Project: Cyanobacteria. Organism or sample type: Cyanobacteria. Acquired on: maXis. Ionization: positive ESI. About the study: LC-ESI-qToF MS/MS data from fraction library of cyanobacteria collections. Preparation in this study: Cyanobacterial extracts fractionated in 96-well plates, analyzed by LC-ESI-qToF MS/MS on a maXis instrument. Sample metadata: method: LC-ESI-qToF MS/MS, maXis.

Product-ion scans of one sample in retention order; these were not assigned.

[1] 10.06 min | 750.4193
(185.112, 5) (454.333, 6) (542.932, 5) (673.532, 5) (708.066, 5) (709.378, 100) (710.282, 5) (710.379, 33) (711.377, 32) (712.385, 19) (713.382, 6) (746.831, 6) (747.839, 9) (748.890, 6)

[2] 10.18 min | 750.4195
(693.356, 5) (694.328, 4) (694.364, 6) (709.378, 100) (710.379, 39) (711.378, 45) (712.382, 16) (713.376, 4)

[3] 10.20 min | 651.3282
(226.948, 26) (460.224, 16) (472.226, 16) (477.221, 16) (559.269, 100) (560.272, 50) (561.279, 16) (587.262, 30) (588.273, 28) (605.292, 17) (633.306, 57) (634.310, 35) (636.590, 18) (649.457, 17)

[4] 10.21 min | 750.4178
(97.058, 4) (226.951, 7) (362.923, 5) (435.343, 5) (498.264, 4) (693.339, 8) (695.343, 5) (709.378, 100) (710.384, 47) (711.378, 46) (712.382, 27) (713.378, 8) (714.357, 5)

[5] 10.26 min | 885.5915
(226.951, 6) (410.469, 10) (413.263, 48) (414.270, 13) (415.271, 5) (454.290, 5) (494.560, 9) (495.297, 100) (495.562, 7) (496.301, 39) (497.305, 9) (536.317, 8) (537.330, 5) (643.302, 8)

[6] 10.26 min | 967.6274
(171.116, 5) (226.947, 12) (439.371, 5) (494.555, 14) (495.299, 100) (496.297, 25) (496.574, 5) (497.311, 6) (536.322, 7) (547.215, 7) (612.256, 5) (833.182, 6) (843.479, 9) (967.619, 13)

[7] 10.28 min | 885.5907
(226.951, 13) (301.203, 6) (306.891, 6) (410.471, 14) (413.263, 45) (414.262, 12) (488.268, 6) (494.558, 13) (495.298, 100) (495.570, 8) (496.301, 34) (497.302, 8) (536.333, 8) (763.371, 7)

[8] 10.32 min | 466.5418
(143.091, 93) (262.908, 60) (318.176, 68) (370.278, 67) (400.795, 82) (404.818, 68) (427.382, 100) (462.315, 73) (462.670, 65) (464.200, 85) (464.311, 73) (464.376, 75)

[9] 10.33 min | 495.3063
(226.949, 60) (288.917, 22) (296.099, 20) (359.147, 20) (382.827, 20) (383.742, 19) (405.250, 23) (414.275, 20) (430.168, 20) (447.125, 20) (453.787, 20) (463.265, 19) (493.262, 20) (495.302, 100)

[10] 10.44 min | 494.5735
(159.123, 23) (216.908, 21) (217.010, 22) (226.949, 100) (270.317, 22) (318.786, 23) (367.654, 20) (378.852, 26) (426.796, 21) (455.349, 23) (469.113, 23) (469.790, 29) (487.280, 25) (492.550, 25)

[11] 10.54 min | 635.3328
(226.950, 49) (362.924, 27) (430.914, 31) (434.231, 11) (447.219, 13) (459.203, 18) (533.250, 15) (534.258, 12) (561.283, 100) (562.291, 36) (563.297, 41) (607.302, 27) (633.422, 14) (633.442, 18)

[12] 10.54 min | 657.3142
(233.017, 71) (243.161, 96) (252.878, 73) (258.070, 100) (287.123, 73) (297.296, 65) (354.895, 77) (372.303, 69) (457.839, 72) (524.816, 95) (524.886, 63) (585.286, 70) (610.432, 69) (629.292, 79)

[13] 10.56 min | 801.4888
(226.948, 41) (362.923, 26) (405.221, 36) (419.239, 47) (430.915, 36) (498.891, 27) (507.674, 26) (566.890, 50) (603.354, 100) (617.359, 29) (716.301, 25) (797.536, 29) (798.510, 40) (799.511, 28)

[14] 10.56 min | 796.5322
(125.094, 16) (153.120, 14) (167.102, 22) (181.120, 100) (185.115, 44) (199.134, 56) (226.948, 17) (252.871, 21) (383.236, 19) (405.224, 22) (419.239, 15) (603.340, 21) (660.801, 17) (780.505, 17)

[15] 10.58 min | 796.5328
(111.079, 12) (125.057, 12) (125.091, 11) (143.064, 12) (167.105, 34) (181.121, 36) (185.113, 18) (199.132, 26) (226.948, 13) (320.869, 11) (405.224, 21) (419.239, 13) (603.347, 44) (796.522, 100)

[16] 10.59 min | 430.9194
(124.082, 8) (131.082, 8) (133.101, 10) (142.073, 8) (158.967, 12) (177.173, 9) (184.886, 8) (215.147, 8) (226.949, 100) (296.257, 8) (299.238, 8) (393.355, 8) (407.002, 10) (411.364, 19)

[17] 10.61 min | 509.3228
(169.017, 6) (223.170, 8) (226.948, 15) (252.135, 6) (306.891, 9) (308.890, 6) (356.900, 6) (361.786, 6) (438.184, 6) (443.316, 6) (447.238, 8) (470.322, 6) (492.542, 7) (509.315, 100)

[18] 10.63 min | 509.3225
(158.965, 44) (167.066, 45) (226.954, 92) (306.897, 100) (308.894, 65) (371.161, 57) (441.303, 54) (463.364, 48) (467.347, 90) (469.322, 44) (492.546, 49) (506.395, 58) (507.314, 50) (507.408, 72)

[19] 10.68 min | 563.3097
(135.054, 56) (158.962, 61) (226.950, 100) (294.941, 54) (362.923, 59) (434.242, 54) (447.209, 55) (448.257, 44) (489.261, 44) (517.262, 38) (535.268, 60) (535.303, 47) (536.277, 43) (536.307, 86)

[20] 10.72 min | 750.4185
(693.345, 6) (709.378, 100) (710.382, 53) (711.378, 52) (712.381, 19) (713.379, 4)

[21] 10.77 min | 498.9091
(91.975, 6) (158.962, 12) (182.899, 7) (226.950, 100) (227.250, 6) (227.966, 7) (294.937, 10) (362.923, 10) (461.344, 5) (496.076, 5) (496.315, 5) (496.592, 10) (497.321, 11) (497.385, 9)

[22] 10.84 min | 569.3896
(91.008, 11) (158.965, 20) (158.987, 10) (226.950, 100) (229.123, 13) (294.940, 20) (336.930, 14) (345.131, 10) (362.925, 49) (363.925, 21) (430.906, 43) (534.354, 11) (567.403, 11) (567.816, 11)

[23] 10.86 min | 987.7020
(158.957, 18) (226.950, 17) (273.086, 11) (315.188, 12) (362.922, 10) (365.186, 10) (405.157, 14) (436.352, 10) (438.507, 19) (441.297, 100) (442.296, 25) (498.905, 16) (569.375, 53) (570.384, 19)

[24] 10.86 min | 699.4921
(158.961, 17) (201.045, 11) (226.949, 100) (242.869, 11) (273.172, 11) (362.926, 17) (430.910, 53) (480.040, 11) (498.900, 11) (499.902, 15) (566.888, 40) (569.447, 11) (669.478, 11) (697.477, 10)

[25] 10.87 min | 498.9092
(158.962, 40) (226.949, 100) (227.955, 16) (294.942, 15) (296.928, 11) (362.923, 17) (363.935, 18) (430.905, 19) (495.558, 11) (495.898, 11) (496.317, 13) (496.496, 11) (496.572, 15) (497.346, 18)

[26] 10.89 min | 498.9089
(158.967, 25) (226.951, 100) (250.238, 7) (294.938, 12) (318.872, 7) (320.864, 8) (388.854, 8) (430.912, 7) (453.900, 10) (457.346, 8) (494.158, 7) (495.570, 10) (496.296, 17) (496.584, 22)

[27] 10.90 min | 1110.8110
(158.963, 14) (226.949, 38) (362.929, 33) (363.939, 14) (430.915, 36) (511.857, 14) (563.287, 24) (564.313, 34) (566.883, 16) (569.380, 100) (570.383, 24) (610.398, 17) (974.803, 16) (1042.763, 14)

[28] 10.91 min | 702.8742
(158.961, 22) (189.118, 7) (226.948, 51) (362.921, 18) (363.928, 8) (419.289, 8) (430.913, 100) (431.917, 8) (498.898, 12) (566.889, 22) (569.376, 14) (570.390, 9) (665.360, 7) (700.519, 7)

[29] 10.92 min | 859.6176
(158.965, 9) (208.137, 11) (226.946, 20) (229.078, 10) (320.866, 11) (438.496, 28) (439.285, 9) (439.502, 10) (441.295, 100) (442.303, 39) (443.303, 14) (446.885, 11) (749.404, 10) (766.682, 10)

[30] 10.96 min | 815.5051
(90.973, 25) (150.122, 24) (199.131, 24) (222.113, 29) (226.951, 100) (243.941, 26) (255.031, 27) (419.240, 36) (430.912, 27) (457.849, 31) (600.748, 26) (683.478, 34) (785.534, 28) (812.538, 25)

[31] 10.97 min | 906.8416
(105.046, 9) (226.950, 100) (227.944, 15) (243.934, 9) (362.925, 34) (498.906, 24) (566.881, 13) (569.381, 10) (573.153, 8) (634.876, 17) (702.881, 14) (770.853, 13) (784.754, 10) (904.476, 11)

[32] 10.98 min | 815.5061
(181.122, 37) (221.109, 33) (226.950, 72) (320.864, 30) (362.923, 43) (419.240, 100) (420.244, 50) (430.910, 35) (433.251, 30) (608.878, 34) (617.364, 86) (618.365, 36) (811.539, 67) (812.539, 31)

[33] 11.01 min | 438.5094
(185.887, 99) (214.251, 100) (215.100, 81) (215.261, 78) (242.283, 97) (252.293, 67) (260.888, 71) (318.357, 83) (371.167, 87) (372.175, 93) (398.062, 80) (406.232, 72) (435.351, 87) (436.261, 71)

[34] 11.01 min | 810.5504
(125.093, 78) (181.116, 99) (195.133, 37) (199.130, 93) (226.950, 88) (362.919, 42) (419.242, 94) (441.308, 54) (525.328, 58) (617.355, 44) (631.385, 40) (794.520, 41) (807.593, 100) (808.594, 80)

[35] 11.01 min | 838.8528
(158.960, 14) (226.950, 100) (362.919, 18) (373.140, 11) (389.805, 12) (419.232, 13) (430.914, 24) (498.914, 17) (566.889, 26) (634.865, 17) (702.875, 21) (705.797, 11) (706.797, 11) (836.536, 19)

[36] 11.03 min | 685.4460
(177.117, 94) (200.853, 89) (226.953, 86) (243.947, 82) (263.118, 85) (308.148, 88) (362.922, 86) (403.252, 73) (441.280, 80) (572.848, 76) (614.796, 77) (622.330, 89) (672.633, 100) (682.333, 79)

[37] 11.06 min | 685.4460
(158.962, 62) (216.934, 82) (226.944, 82) (230.928, 58) (245.110, 73) (259.221, 57) (312.830, 61) (362.766, 58) (423.869, 57) (426.212, 57) (620.439, 57) (625.158, 62) (643.308, 74) (683.494, 100)

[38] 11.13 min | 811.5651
(158.962, 27) (214.149, 25) (226.947, 38) (373.100, 32) (430.898, 29) (441.298, 27) (497.297, 24) (498.309, 32) (500.085, 24) (791.537, 27) (807.585, 33) (808.589, 35) (809.539, 100) (809.601, 33)

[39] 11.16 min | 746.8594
(226.948, 23) (261.187, 9) (298.205, 8) (314.261, 10) (328.198, 8) (330.195, 9) (693.344, 10) (694.355, 9) (695.370, 11) (709.377, 100) (710.380, 59) (711.380, 37) (711.938, 9) (746.849, 14)

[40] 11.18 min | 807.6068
(146.117, 59) (226.949, 73) (373.106, 46) (423.270, 74) (457.201, 94) (471.217, 81) (497.307, 100) (499.242, 49) (528.284, 49) (569.331, 59) (570.345, 52) (669.426, 57) (683.432, 46) (807.600, 82)

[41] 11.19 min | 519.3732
(201.862, 32) (226.949, 49) (256.266, 30) (284.290, 27) (377.211, 28) (384.088, 30) (404.917, 27) (441.295, 51) (480.504, 42) (483.793, 31) (515.330, 26) (516.510, 54) (517.371, 33) (519.366, 100)

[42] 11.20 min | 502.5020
(158.957, 22) (184.884, 40) (226.950, 100) (227.964, 23) (233.108, 21) (253.866, 20) (318.321, 19) (339.258, 22) (362.926, 23) (388.851, 24) (499.291, 28) (499.392, 20) (500.349, 20) (500.513, 62)

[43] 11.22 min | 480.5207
(205.051, 4) (226.949, 7) (228.229, 3) (255.280, 4) (256.262, 4) (257.278, 3) (324.327, 3) (371.172, 3) (413.102, 3) (441.298, 22) (442.301, 11) (443.313, 3) (477.364, 3) (480.514, 100)

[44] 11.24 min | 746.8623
(200.954, 10) (226.142, 7) (226.951, 19) (253.881, 9) (294.937, 12) (326.874, 11) (430.916, 14) (515.875, 7) (694.382, 8) (699.179, 10) (709.382, 100) (710.386, 31) (711.379, 13) (743.535, 9)

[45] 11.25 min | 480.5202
(226.949, 17) (227.950, 15) (228.234, 15) (256.260, 49) (257.264, 25) (284.296, 17) (285.288, 14) (320.805, 14) (428.485, 19) (441.295, 100) (442.290, 21) (446.788, 14) (478.509, 20) (478.785, 15)

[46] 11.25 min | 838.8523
(158.959, 14) (195.107, 8) (226.950, 100) (294.939, 12) (362.929, 18) (363.925, 8) (430.914, 16) (437.872, 9) (566.885, 18) (634.869, 11) (641.771, 8) (702.858, 27) (749.393, 8) (770.851, 10)

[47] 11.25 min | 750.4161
(158.960, 9) (226.947, 35) (227.956, 8) (320.228, 10) (353.176, 8) (431.925, 8) (447.900, 8) (694.360, 10) (709.381, 100) (710.386, 46) (711.379, 47) (712.381, 25) (713.376, 9) (747.845, 12)

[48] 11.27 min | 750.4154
(310.907, 8) (347.268, 8) (525.360, 7) (579.417, 7) (653.318, 7) (654.305, 8) (694.342, 10) (709.380, 100) (710.375, 44) (711.374, 62) (712.382, 32) (746.841, 7) (747.850, 10) (750.419, 7)

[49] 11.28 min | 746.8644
(104.987, 9) (226.953, 22) (252.877, 11) (266.024, 11) (270.310, 10) (325.172, 11) (472.110, 10) (573.153, 9) (637.712, 9) (676.580, 10) (709.376, 100) (710.383, 41) (744.651, 17) (746.860, 16)

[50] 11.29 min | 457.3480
(106.948, 9) (120.963, 42) (233.088, 35) (234.097, 8) (235.965, 8) (252.866, 21) (320.862, 13) (345.213, 100) (346.216, 28) (347.216, 11) (386.226, 9) (390.958, 9) (424.260, 9) (449.303, 8)

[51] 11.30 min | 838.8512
(156.991, 8) (158.960, 11) (226.948, 100) (256.164, 8) (362.917, 11) (430.912, 12) (498.880, 8) (498.911, 9) (551.504, 9) (566.889, 20) (634.886, 12) (702.856, 26) (702.909, 11) (836.636, 11)

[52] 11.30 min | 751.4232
(181.848, 12) (226.946, 16) (379.907, 10) (496.374, 10) (653.319, 13) (686.449, 11) (693.377, 21) (709.380, 100) (710.381, 49) (711.379, 45) (712.382, 39) (713.396, 12) (747.821, 11) (749.499, 19)

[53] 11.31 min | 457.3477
(95.106, 2) (120.963, 7) (158.963, 1) (164.943, 2) (233.089, 16) (274.873, 2) (345.215, 24) (346.223, 3) (347.212, 2) (347.234, 3) (363.222, 2) (454.438, 2) (455.318, 2) (457.342, 100)

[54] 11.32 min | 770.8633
(158.960, 15) (226.949, 100) (229.145, 9) (301.249, 10) (362.929, 20) (363.932, 13) (417.021, 8) (430.915, 27) (498.901, 24) (566.885, 10) (567.917, 10) (606.388, 10) (634.880, 8) (702.856, 10)

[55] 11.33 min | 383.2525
(175.049, 6) (188.058, 6) (219.096, 8) (245.130, 10) (259.143, 9) (287.201, 6) (315.208, 23) (316.212, 6) (329.726, 7) (342.220, 100) (343.223, 25) (343.290, 6) (344.218, 31) (345.220, 9)

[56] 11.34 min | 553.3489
(441.216, 15) (442.222, 5) (497.278, 100) (498.281, 42) (499.291, 6) (538.301, 5) (551.332, 4)

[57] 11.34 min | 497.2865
(120.966, 16) (158.960, 9) (172.113, 9) (226.950, 100) (227.953, 10) (233.092, 24) (242.262, 9) (294.935, 17) (362.923, 38) (457.338, 86) (458.342, 25) (494.565, 80) (495.343, 17) (495.566, 50)

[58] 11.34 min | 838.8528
(158.964, 33) (226.950, 100) (294.941, 19) (295.090, 13) (362.929, 21) (430.908, 13) (498.897, 23) (566.886, 26) (634.872, 12) (634.880, 13) (702.864, 33) (704.617, 15) (707.451, 10) (770.840, 14)

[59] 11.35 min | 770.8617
(108.100, 11) (158.962, 36) (196.098, 11) (226.950, 100) (238.903, 11) (294.947, 9) (362.928, 23) (363.928, 9) (430.910, 54) (431.931, 13) (498.904, 38) (566.897, 22) (634.879, 21) (728.536, 9)

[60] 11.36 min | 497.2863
(158.963, 20) (226.949, 100) (227.945, 14) (227.967, 16) (295.086, 9) (362.924, 17) (430.907, 11) (457.343, 40) (458.339, 12) (471.829, 9) (494.566, 64) (495.339, 13) (495.399, 9) (495.567, 48)

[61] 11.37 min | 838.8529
(158.963, 30) (225.229, 9) (226.950, 100) (228.955, 10) (294.935, 17) (309.147, 12) (362.925, 21) (430.908, 31) (566.885, 42) (634.867, 12) (669.947, 9) (702.857, 21) (707.432, 10) (770.850, 11)

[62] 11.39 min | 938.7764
(216.941, 10) (226.949, 100) (256.295, 10) (263.124, 10) (270.983, 11) (294.939, 10) (320.859, 10) (362.919, 16) (498.896, 14) (522.601, 11) (566.875, 24) (634.874, 16) (864.945, 10) (935.685, 12)

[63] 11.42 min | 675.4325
(226.948, 10) (280.317, 10) (318.318, 10) (339.336, 10) (352.827, 11) (400.890, 9) (404.926, 10) (506.854, 10) (537.160, 10) (630.486, 10) (654.434, 12) (663.431, 10) (672.490, 10) (675.425, 100)

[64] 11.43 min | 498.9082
(158.961, 14) (226.949, 100) (247.129, 7) (258.236, 8) (362.927, 15) (363.925, 11) (430.913, 12) (452.482, 10) (457.341, 25) (458.342, 10) (478.499, 7) (495.539, 10) (496.806, 16) (497.322, 7)

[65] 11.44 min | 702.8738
(158.963, 63) (160.964, 11) (226.950, 100) (294.935, 11) (307.136, 12) (362.924, 32) (430.911, 74) (431.928, 11) (432.908, 11) (498.899, 25) (566.893, 28) (567.370, 11) (658.417, 11) (669.454, 11)

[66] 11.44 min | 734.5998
(158.960, 18) (226.949, 38) (338.265, 87) (339.269, 10) (394.258, 10) (430.917, 22) (520.407, 16) (535.409, 10) (548.439, 10) (592.462, 13) (620.506, 9) (716.580, 12) (732.832, 9) (734.589, 100)

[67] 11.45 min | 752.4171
(184.891, 10) (227.803, 10) (244.112, 12) (365.331, 10) (687.454, 10) (693.360, 13) (709.374, 100) (710.379, 41) (711.378, 73) (712.394, 14) (713.377, 14) (750.408, 11) (750.580, 15) (752.414, 20)

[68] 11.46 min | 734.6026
(158.964, 4) (226.950, 14) (338.266, 54) (339.268, 10) (340.276, 6) (394.256, 8) (430.916, 12) (450.316, 4) (506.379, 4) (520.397, 5) (605.455, 4) (618.474, 3) (716.585, 9) (734.593, 100)

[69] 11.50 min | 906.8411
(158.960, 16) (160.971, 11) (226.950, 100) (227.948, 17) (294.943, 16) (362.926, 51) (430.914, 17) (498.893, 16) (566.895, 16) (634.867, 44) (635.886, 12) (702.860, 44) (770.845, 21) (903.692, 14)

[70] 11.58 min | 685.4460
(90.972, 80) (158.967, 87) (175.128, 91) (211.134, 74) (226.951, 100) (267.172, 93) (352.824, 78) (407.295, 87) (414.355, 70) (430.906, 64) (472.902, 75) (567.525, 70) (653.588, 67) (683.576, 67)

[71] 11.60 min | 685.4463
(158.963, 90) (228.963, 95) (259.131, 76) (285.213, 83) (311.279, 80) (358.212, 81) (359.019, 81) (411.131, 100) (446.269, 95) (550.736, 83) (651.410, 86) (682.777, 90) (683.475, 100) (683.688, 86)

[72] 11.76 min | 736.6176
(157.128, 10) (226.949, 45) (294.935, 11) (340.279, 100) (341.280, 20) (362.924, 14) (394.287, 10) (430.908, 18) (523.410, 20) (564.464, 16) (702.868, 10) (719.614, 10) (733.475, 13) (734.584, 17)

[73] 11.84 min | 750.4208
(208.060, 13) (226.950, 32) (312.311, 11) (319.226, 14) (447.904, 14) (556.764, 11) (577.845, 11) (709.384, 100) (710.385, 38) (711.396, 30) (712.381, 13) (747.851, 28) (748.628, 14) (748.856, 12)

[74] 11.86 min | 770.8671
(147.134, 9) (158.962, 31) (226.949, 100) (294.939, 14) (349.198, 9) (362.925, 25) (430.908, 54) (498.902, 27) (566.890, 42) (634.886, 14) (637.133, 9) (639.507, 8) (721.154, 8) (767.596, 9)

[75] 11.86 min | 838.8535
(158.960, 11) (226.950, 100) (227.957, 7) (307.182, 8) (362.930, 18) (430.912, 14) (431.927, 7) (452.521, 7) (486.325, 7) (498.909, 13) (566.888, 28) (634.890, 12) (635.878, 14) (702.865, 24)

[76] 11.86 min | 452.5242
(163.070, 8) (226.962, 10) (242.263, 10) (256.264, 10) (256.299, 8) (283.232, 8) (300.152, 8) (379.831, 9) (385.168, 9) (385.309, 10) (431.934, 9) (449.373, 10) (450.369, 10) (452.518, 100)

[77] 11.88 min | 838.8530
(158.963, 21) (160.967, 8) (226.950, 100) (227.960, 10) (291.192, 10) (296.991, 9) (362.925, 9) (430.911, 24) (498.902, 15) (566.888, 27) (634.887, 10) (702.870, 35) (770.855, 15) (837.243, 8)

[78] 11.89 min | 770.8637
(158.962, 25) (159.968, 7) (164.917, 8) (226.950, 100) (294.935, 8) (362.928, 21) (363.926, 10) (430.913, 37) (498.902, 33) (515.378, 7) (566.897, 21) (634.875, 12) (702.662, 10) (702.863, 11)

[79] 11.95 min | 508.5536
(138.954, 26) (184.880, 31) (226.950, 59) (256.261, 44) (269.190, 29) (279.186, 26) (284.292, 100) (366.889, 44) (368.396, 25) (373.383, 29) (406.842, 25) (441.306, 29) (489.828, 26) (505.267, 28)

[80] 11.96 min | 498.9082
(158.961, 14) (224.168, 8) (226.950, 100) (227.032, 9) (227.951, 10) (294.935, 9) (362.926, 27) (363.928, 12) (391.422, 11) (430.917, 14) (495.562, 19) (496.347, 12) (496.574, 22) (497.311, 10)

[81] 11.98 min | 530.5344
(158.963, 11) (162.051, 11) (191.080, 11) (200.941, 11) (221.111, 11) (226.949, 100) (227.950, 10) (258.213, 11) (362.924, 12) (487.390, 10) (498.890, 10) (527.403, 20) (528.528, 22) (528.538, 18)

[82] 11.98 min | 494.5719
(149.136, 35) (158.963, 43) (185.882, 35) (226.949, 100) (230.922, 38) (242.906, 32) (247.926, 35) (305.808, 34) (308.323, 33) (394.301, 36) (414.286, 39) (492.491, 32) (492.526, 55) (492.556, 48)

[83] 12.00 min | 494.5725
(158.966, 50) (226.948, 100) (229.090, 15) (242.294, 13) (247.801, 14) (270.325, 16) (294.935, 25) (334.815, 13) (360.912, 14) (362.925, 24) (426.129, 13) (426.973, 15) (492.546, 36) (493.008, 20)

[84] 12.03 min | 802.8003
(159.968, 9) (226.951, 100) (320.873, 10) (340.281, 17) (362.924, 20) (369.165, 10) (430.912, 12) (498.898, 26) (498.933, 13) (499.920, 10) (526.306, 12) (737.606, 11) (761.709, 11) (770.862, 20)

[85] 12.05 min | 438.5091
(186.222, 82) (194.080, 58) (243.013, 83) (286.308, 65) (302.982, 65) (304.971, 73) (327.334, 70) (362.344, 62) (371.164, 100) (372.162, 65) (389.181, 70) (400.126, 59) (433.311, 55) (436.179, 94)

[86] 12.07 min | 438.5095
(243.098, 53) (271.152, 54) (329.226, 48) (352.394, 45) (354.988, 42) (369.079, 52) (371.160, 100) (371.811, 41) (372.168, 46) (373.070, 57) (380.178, 41) (400.869, 53) (436.331, 38) (436.476, 48)

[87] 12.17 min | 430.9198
(158.962, 19) (226.949, 100) (228.955, 6) (294.939, 4) (362.923, 5) (428.230, 7)

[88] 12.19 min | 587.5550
(135.115, 8) (150.064, 9) (184.880, 7) (226.955, 13) (244.999, 8) (315.226, 8) (448.954, 8) (521.396, 10) (530.447, 8) (545.548, 10) (566.887, 8) (585.370, 9) (585.436, 7) (587.547, 100)

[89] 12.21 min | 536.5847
(106.950, 9) (158.968, 8) (226.930, 11) (226.951, 8) (284.297, 12) (285.302, 15) (318.798, 9) (363.777, 8) (449.287, 9) (494.521, 21) (508.541, 10) (523.010, 8) (533.829, 10) (536.578, 100)

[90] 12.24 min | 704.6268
(158.958, 45) (226.947, 75) (226.983, 10) (294.937, 17) (362.922, 60) (363.924, 12) (430.909, 100) (431.916, 24) (495.267, 11) (498.892, 37) (550.282, 10) (566.882, 18) (634.870, 16) (702.863, 10)

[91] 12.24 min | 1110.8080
(158.961, 26) (226.949, 77) (228.963, 13) (362.918, 19) (363.927, 19) (430.908, 100) (431.908, 16) (448.917, 12) (463.194, 13) (472.917, 12) (498.891, 31) (704.619, 20) (838.846, 15) (974.839, 27)
